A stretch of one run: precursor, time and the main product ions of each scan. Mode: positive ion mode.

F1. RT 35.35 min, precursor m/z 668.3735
147.1162 Th / 4
223.0508 Th / 12
224.0546 Th / 9
271.2034 Th / 6
272.2080 Th / 8
279.1136 Th / 10
280.1176 Th / 12
336.1792 Th / 4
433.1522 Th / 6
434.1569 Th / 15
435.1571 Th / 14
454.1252 Th / 10
455.1284 Th / 12
509.1846 Th / 4
510.1865 Th / 22
511.1899 Th / 38
622.3128 Th / 12
623.3144 Th / 100

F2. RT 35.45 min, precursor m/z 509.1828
222.9991 Th / 11
279.0791 Th / 9
397.0449 Th / 5
453.1154 Th / 100
453.7199 Th / 4

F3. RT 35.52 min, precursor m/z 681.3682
171.0922 Th / 23
226.9448 Th / 21
247.0438 Th / 36
341.3601 Th / 25
379.2750 Th / 29
441.3300 Th / 28
500.1273 Th / 27
501.6950 Th / 37
519.6143 Th / 32
525.7264 Th / 55
544.0268 Th / 27
607.7081 Th / 30
622.3242 Th / 100
626.6667 Th / 27
637.7341 Th / 28
653.3926 Th / 28
663.5627 Th / 42
673.5479 Th / 37

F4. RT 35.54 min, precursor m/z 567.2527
215.1205 Th / 5
242.1509 Th / 6
271.1241 Th / 6
271.9182 Th / 6
273.1237 Th / 8
278.9632 Th / 4
313.2354 Th / 6
335.1598 Th / 4
336.1401 Th / 6
337.1339 Th / 17
378.0454 Th / 7
454.1432 Th / 5
455.3104 Th / 4
509.5584 Th / 10
510.2531 Th / 39
511.2715 Th / 100

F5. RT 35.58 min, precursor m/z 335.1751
213.1466 Th / 11
215.1196 Th / 13
223.0577 Th / 28
243.1442 Th / 56
271.2538 Th / 43
277.1160 Th / 8
279.0582 Th / 100
281.1378 Th / 6
283.1589 Th / 6
305.1681 Th / 5

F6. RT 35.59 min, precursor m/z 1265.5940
643.2955 Th / 25
644.3823 Th / 100
645.4078 Th / 69
1177.6611 Th / 4
1180.3777 Th / 4

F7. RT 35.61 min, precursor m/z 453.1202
222.9796 Th / 23
279.0928 Th / 8
397.0265 Th / 100

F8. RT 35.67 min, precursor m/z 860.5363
106.9704 Th / 5
106.9939 Th / 5
180.8947 Th / 5
184.0727 Th / 100
185.0774 Th / 9
186.0769 Th / 7
207.9968 Th / 23
208.1001 Th / 6
223.0458 Th / 8
249.8811 Th / 5
302.2490 Th / 5
327.0690 Th / 4
382.9786 Th / 5
596.4446 Th / 5
629.1326 Th / 5
669.7247 Th / 4
692.2838 Th / 5
822.9137 Th / 5

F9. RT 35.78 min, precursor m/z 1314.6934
496.4382 Th / 37
695.3839 Th / 49
925.6021 Th / 100
958.8145 Th / 40
1004.4637 Th / 50
1005.3857 Th / 97
1043.1332 Th / 45
1114.2653 Th / 34
1148.6677 Th / 55
1175.0387 Th / 47
1209.7999 Th / 35
1230.3055 Th / 76
1264.3928 Th / 53
1266.7217 Th / 44
1279.3306 Th / 92
1293.0754 Th / 37
1297.2457 Th / 52
1311.7893 Th / 61

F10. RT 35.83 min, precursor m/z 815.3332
183.9560 Th / 13
465.0947 Th / 31
505.2862 Th / 18
529.2935 Th / 58
547.4342 Th / 39
607.4688 Th / 45
609.2831 Th / 37
662.5699 Th / 60
674.9844 Th / 94
678.4664 Th / 22
695.7102 Th / 96
751.6176 Th / 17
756.4536 Th / 36
797.5427 Th / 100

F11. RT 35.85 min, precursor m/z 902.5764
465.2834 Th / 11
525.3265 Th / 6
566.5167 Th / 7
618.3326 Th / 20
717.8430 Th / 7
766.3419 Th / 4
814.5059 Th / 5
815.6740 Th / 100
816.6637 Th / 33
843.5668 Th / 5
857.4933 Th / 25
884.5819 Th / 6

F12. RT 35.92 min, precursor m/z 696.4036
311.3058 Th / 13
328.2742 Th / 11
380.3907 Th / 14
466.2859 Th / 6
508.4035 Th / 7
561.2051 Th / 16
567.2598 Th / 13
577.5885 Th / 25
599.5815 Th / 100
607.8711 Th / 9
611.9503 Th / 21
616.5757 Th / 25
622.5692 Th / 8
624.4818 Th / 12
639.1230 Th / 8
678.5867 Th / 20
679.7025 Th / 9
690.9786 Th / 12

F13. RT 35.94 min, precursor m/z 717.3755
315.2023 Th / 22
384.4289 Th / 18
405.4567 Th / 15
433.2428 Th / 37
449.2519 Th / 16
450.3614 Th / 20
472.3704 Th / 24
482.6849 Th / 17
503.5625 Th / 25
516.3776 Th / 18
544.3163 Th / 20
582.6267 Th / 17
613.2479 Th / 17
629.6778 Th / 24
635.6335 Th / 30
656.5284 Th / 26
698.6581 Th / 30
699.7046 Th / 100

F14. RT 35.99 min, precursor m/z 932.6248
621.5469 Th / 64
627.8055 Th / 16
647.2437 Th / 16
650.9684 Th / 17
669.3940 Th / 19
763.4054 Th / 23
787.8783 Th / 16
810.6421 Th / 16
813.6008 Th / 23
834.4761 Th / 17
845.6201 Th / 100
865.9458 Th / 23
873.4861 Th / 15
875.4918 Th / 20
902.6923 Th / 19
914.5247 Th / 38
915.7675 Th / 15
932.6145 Th / 59

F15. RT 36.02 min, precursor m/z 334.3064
205.2069 Th / 19
223.0969 Th / 45
238.9645 Th / 28
275.3253 Th / 23
276.1069 Th / 28
279.1346 Th / 100
317.2318 Th / 37

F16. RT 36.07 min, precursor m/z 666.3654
223.0513 Th / 4
271.2050 Th / 7
279.1138 Th / 10
335.1759 Th / 11
433.1524 Th / 6
453.1211 Th / 8
509.1842 Th / 42
565.2462 Th / 13
621.3091 Th / 100

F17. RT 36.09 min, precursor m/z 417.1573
159.0500 Th / 5
165.0370 Th / 5
215.0880 Th / 19
223.0284 Th / 17
228.9686 Th / 16
271.2899 Th / 6
279.1029 Th / 54
305.0444 Th / 25
335.1733 Th / 12
361.0815 Th / 100

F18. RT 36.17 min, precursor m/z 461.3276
208.0451 Th / 9
322.3258 Th / 35
360.2527 Th / 9
378.2540 Th / 23
443.3475 Th / 78
444.3050 Th / 100
445.3319 Th / 6

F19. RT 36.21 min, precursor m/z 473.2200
417.1790 Th / 100
455.3239 Th / 30

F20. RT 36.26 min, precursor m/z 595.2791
239.1919 Th / 25
321.9755 Th / 16
513.1224 Th / 4
539.1590 Th / 75
549.3943 Th / 7
576.8126 Th / 8
578.1870 Th / 100

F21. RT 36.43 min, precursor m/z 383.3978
227.0754 Th / 6
247.2110 Th / 10
338.4134 Th / 100
365.3669 Th / 15

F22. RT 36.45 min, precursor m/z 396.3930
101.0595 Th / 8
128.9534 Th / 12
142.1216 Th / 5
159.0794 Th / 19
214.7803 Th / 5
223.0510 Th / 100
241.0612 Th / 41
313.8641 Th / 5
340.0211 Th / 5
394.4691 Th / 5

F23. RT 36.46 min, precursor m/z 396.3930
166.9438 Th / 11
175.0077 Th / 14
205.0941 Th / 26
223.0568 Th / 100
227.1831 Th / 11
241.1073 Th / 60
276.2292 Th / 12
297.2057 Th / 23
303.1855 Th / 18
309.1896 Th / 24
312.1339 Th / 32
318.3567 Th / 17
322.1490 Th / 21
326.1340 Th / 16
340.2830 Th / 29
354.9553 Th / 35
360.2963 Th / 30
369.7411 Th / 9

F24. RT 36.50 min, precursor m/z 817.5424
219.1443 Th / 10
480.3448 Th / 6
533.6212 Th / 4
576.4403 Th / 59
631.3837 Th / 5
632.3568 Th / 100
632.9600 Th / 4
676.7321 Th / 7
687.4850 Th / 7
688.4170 Th / 33
719.4854 Th / 4
732.0798 Th / 9
761.5718 Th / 5
799.5889 Th / 19

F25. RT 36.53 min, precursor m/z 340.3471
305.3306 Th / 45
322.3560 Th / 5
323.3490 Th / 100

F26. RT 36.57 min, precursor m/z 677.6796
321.2806 Th / 4
338.3367 Th / 70
339.3186 Th / 100
340.3660 Th / 63

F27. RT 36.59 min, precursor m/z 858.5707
110.0210 Th / 5
120.9658 Th / 18
184.0726 Th / 15
207.9973 Th / 100
509.2029 Th / 6
651.5326 Th / 14
673.5137 Th / 31
771.4860 Th / 6

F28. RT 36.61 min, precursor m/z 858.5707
207.9327 Th / 18
509.3483 Th / 4
651.6407 Th / 22
673.5096 Th / 100
691.4961 Th / 5
760.6696 Th / 19
771.4800 Th / 49
840.5793 Th / 14

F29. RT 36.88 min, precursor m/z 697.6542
360.3188 Th / 17
441.7097 Th / 7
481.3860 Th / 5
505.3579 Th / 4
512.2405 Th / 7
560.1122 Th / 5
573.5254 Th / 6
577.5786 Th / 12
599.5090 Th / 100
623.4258 Th / 5
637.5026 Th / 8
639.5942 Th / 5
680.4957 Th / 8

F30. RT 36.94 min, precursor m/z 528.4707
241.7760 Th / 10
291.2913 Th / 9
313.2417 Th / 10
316.2054 Th / 9
337.2244 Th / 8
429.4435 Th / 9
437.2525 Th / 9
443.4931 Th / 27
460.1968 Th / 8
465.3395 Th / 36
470.3901 Th / 47
483.4899 Th / 45
498.6753 Th / 9
510.3726 Th / 75
511.3729 Th / 60
512.1954 Th / 14
519.4973 Th / 34
528.4697 Th / 100

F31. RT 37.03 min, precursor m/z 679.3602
183.9902 Th / 11
297.2706 Th / 18
341.3222 Th / 11
357.2792 Th / 11
462.3590 Th / 11
482.4873 Th / 13
505.2925 Th / 20
539.0845 Th / 15
545.5294 Th / 9
582.3019 Th / 11
589.5083 Th / 8
594.0869 Th / 15
607.6138 Th / 12
623.6011 Th / 12
635.5272 Th / 9
642.7124 Th / 11
661.4709 Th / 100
662.6140 Th / 23

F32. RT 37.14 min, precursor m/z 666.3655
223.0512 Th / 5
271.2050 Th / 7
279.1138 Th / 10
335.1759 Th / 10
433.1525 Th / 6
453.1213 Th / 8
509.1841 Th / 40
565.2460 Th / 13
621.3089 Th / 100

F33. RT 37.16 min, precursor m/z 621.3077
241.1115 Th / 7
271.1636 Th / 12
279.1467 Th / 5
335.1647 Th / 15
433.1464 Th / 19
453.1721 Th / 3
509.2834 Th / 30
565.2646 Th / 81
621.3021 Th / 100

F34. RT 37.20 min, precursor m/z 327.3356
97.1139 Th / 5
98.9840 Th / 100
133.0852 Th / 9
164.9195 Th / 6
174.9918 Th / 36
233.0356 Th / 7
296.2663 Th / 5

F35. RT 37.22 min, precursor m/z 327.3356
175.0531 Th / 6
250.9320 Th / 100
267.0916 Th / 8
281.2322 Th / 11
309.2400 Th / 9

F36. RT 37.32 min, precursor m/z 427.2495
128.9965 Th / 13
164.8646 Th / 4
178.9473 Th / 30
247.0719 Th / 36
261.0142 Th / 41
263.0316 Th / 5
269.1584 Th / 100
287.2004 Th / 26
329.0902 Th / 39
409.3145 Th / 5

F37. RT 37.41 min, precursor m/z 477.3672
227.1178 Th / 10
235.1693 Th / 12
255.1318 Th / 9
259.1049 Th / 10
290.0600 Th / 7
351.1844 Th / 6
370.1594 Th / 8
388.3663 Th / 9
389.4251 Th / 12
394.9700 Th / 7
403.1902 Th / 7
406.4210 Th / 6
414.2208 Th / 8
432.4467 Th / 11
441.4456 Th / 8
445.3644 Th / 7
448.4704 Th / 9
459.5193 Th / 100

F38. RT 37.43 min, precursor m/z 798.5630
146.9812 Th / 14
184.0727 Th / 51
615.4948 Th / 100
739.4697 Th / 5

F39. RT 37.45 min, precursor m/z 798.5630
615.6136 Th / 8
657.5605 Th / 6
739.5752 Th / 100
780.6599 Th / 15

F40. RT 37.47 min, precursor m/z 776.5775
184.0340 Th / 13
758.5980 Th / 100

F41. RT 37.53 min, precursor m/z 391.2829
113.0721 Th / 36
149.0506 Th / 100
166.9789 Th / 20
261.1325 Th / 38
279.1247 Th / 97
306.1752 Th / 4
331.2493 Th / 7
373.3596 Th / 18

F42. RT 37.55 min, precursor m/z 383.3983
104.9389 Th / 13
175.2032 Th / 12
191.1624 Th / 12
193.1838 Th / 12
247.3044 Th / 57
253.2371 Th / 16
266.9542 Th / 11
278.1891 Th / 17
281.3441 Th / 14
297.8005 Th / 17
301.2089 Th / 21
325.1256 Th / 14
327.1671 Th / 100
341.3938 Th / 11
347.2832 Th / 36
355.4189 Th / 16
365.3689 Th / 94
366.3546 Th / 22

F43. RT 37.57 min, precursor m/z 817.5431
224.0850 Th / 11
359.3658 Th / 23
457.2990 Th / 19
459.4401 Th / 9
481.3356 Th / 100
489.4799 Th / 11
512.3168 Th / 8
555.3076 Th / 6
630.7153 Th / 6
651.5540 Th / 6
719.4872 Th / 16
725.3212 Th / 8
729.6179 Th / 7
756.5623 Th / 9
773.9058 Th / 15
774.7113 Th / 18
799.5673 Th / 53
808.7115 Th / 12

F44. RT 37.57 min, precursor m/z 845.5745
163.1114 Th / 47
184.0728 Th / 5
219.1737 Th / 100
346.1754 Th / 9
364.1857 Th / 25
470.2271 Th / 16
662.4765 Th / 8

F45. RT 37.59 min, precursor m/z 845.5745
219.0851 Th / 7
470.3497 Th / 9
526.3798 Th / 9
632.4401 Th / 24
687.7631 Th / 11
688.4272 Th / 100
744.4194 Th / 5
786.6154 Th / 8
827.7449 Th / 4

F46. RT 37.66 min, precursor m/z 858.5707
110.0209 Th / 5
120.9657 Th / 17
184.0725 Th / 9
207.9974 Th / 100
509.2027 Th / 7
651.5322 Th / 17
673.5135 Th / 32
760.4257 Th / 4
771.4864 Th / 6

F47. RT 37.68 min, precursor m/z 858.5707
207.8645 Th / 11
509.2260 Th / 13
651.6101 Th / 19
673.5389 Th / 100
674.2080 Th / 7
691.6377 Th / 7
760.5018 Th / 26
771.4512 Th / 61
840.6812 Th / 7

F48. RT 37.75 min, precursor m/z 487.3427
206.0131 Th / 5
207.9871 Th / 6
348.2724 Th / 29
386.3399 Th / 5
404.3452 Th / 23
469.3564 Th / 71
470.3246 Th / 100
471.2974 Th / 9
487.3431 Th / 66

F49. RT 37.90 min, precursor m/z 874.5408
590.4415 Th / 10
592.9393 Th / 8
689.4410 Th / 72
690.2208 Th / 7
787.6002 Th / 26
788.6039 Th / 10
797.8278 Th / 7
814.6497 Th / 11
815.6300 Th / 10
816.6279 Th / 12
830.5433 Th / 6
839.7689 Th / 8
840.7329 Th / 6
844.4432 Th / 9
856.6294 Th / 100
857.5426 Th / 7
858.7894 Th / 6
864.9777 Th / 9

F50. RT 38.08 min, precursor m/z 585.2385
211.1318 Th / 20
339.9496 Th / 14
568.1481 Th / 100

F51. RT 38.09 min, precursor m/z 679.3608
246.1838 Th / 20
346.0485 Th / 20
350.0612 Th / 36
354.0663 Th / 35
414.1552 Th / 18
536.2353 Th / 20
537.3091 Th / 24
551.0546 Th / 25
567.4133 Th / 20
574.3157 Th / 26
591.4619 Th / 37
600.0527 Th / 20
631.8057 Th / 52
632.7257 Th / 25
645.3299 Th / 30
660.6748 Th / 45
661.6531 Th / 77
662.6488 Th / 100

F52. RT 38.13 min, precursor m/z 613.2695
356.2051 Th / 34
372.2470 Th / 24
454.4685 Th / 18
472.3793 Th / 100
476.9528 Th / 39
528.3823 Th / 52
539.1986 Th / 43
555.5558 Th / 25
594.3696 Th / 29
595.2995 Th / 27
595.9924 Th / 16
611.0746 Th / 25

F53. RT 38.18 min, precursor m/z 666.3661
271.2053 Th / 7
279.1137 Th / 8
335.1757 Th / 10
433.1521 Th / 5
453.1207 Th / 7
509.1842 Th / 39
565.2463 Th / 15
621.3091 Th / 100

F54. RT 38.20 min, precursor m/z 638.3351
581.2875 Th / 10
582.2704 Th / 100

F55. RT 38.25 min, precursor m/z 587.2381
211.1118 Th / 18
212.1672 Th / 5
341.0275 Th / 4
342.0197 Th / 11
568.4149 Th / 7
569.3389 Th / 45
570.1996 Th / 100

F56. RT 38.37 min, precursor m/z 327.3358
98.9840 Th / 100
152.0624 Th / 6
153.0695 Th / 24
164.9196 Th / 6
174.9910 Th / 10
215.0691 Th / 9
228.0894 Th / 5
229.1010 Th / 14
233.0356 Th / 44
251.0462 Th / 17

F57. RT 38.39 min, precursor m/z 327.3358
174.9738 Th / 12
231.2074 Th / 5
250.9476 Th / 100
253.2672 Th / 6
255.1925 Th / 8
263.2159 Th / 8
271.2347 Th / 4
281.3219 Th / 23
309.2723 Th / 21
310.3574 Th / 10
318.9080 Th / 4

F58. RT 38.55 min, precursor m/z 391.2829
113.1372 Th / 25
148.9933 Th / 91
167.0992 Th / 20
261.1396 Th / 19
279.1389 Th / 100
335.1985 Th / 4
373.4317 Th / 25
374.2660 Th / 5

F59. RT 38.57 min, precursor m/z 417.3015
170.0541 Th / 12
206.0235 Th / 28
334.2615 Th / 58
400.2925 Th / 100

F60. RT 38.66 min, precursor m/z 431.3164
170.0442 Th / 10
206.0159 Th / 25
208.8929 Th / 4
226.2843 Th / 4
228.2689 Th / 4
318.9226 Th / 19
320.9107 Th / 34
348.2534 Th / 52
414.3115 Th / 100
431.3167 Th / 62

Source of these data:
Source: Mus musculus
Instrument: LTQ Orbitrap Velos
Time: 4 days
Method: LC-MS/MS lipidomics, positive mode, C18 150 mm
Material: brain cortex
Treatment: West Nile virus E218A mutant
Extract: MPLEx chloroform/methanol, lipid phase
Strain: C57BL/6J
Title: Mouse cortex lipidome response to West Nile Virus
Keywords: omics, lipidomics, WNV
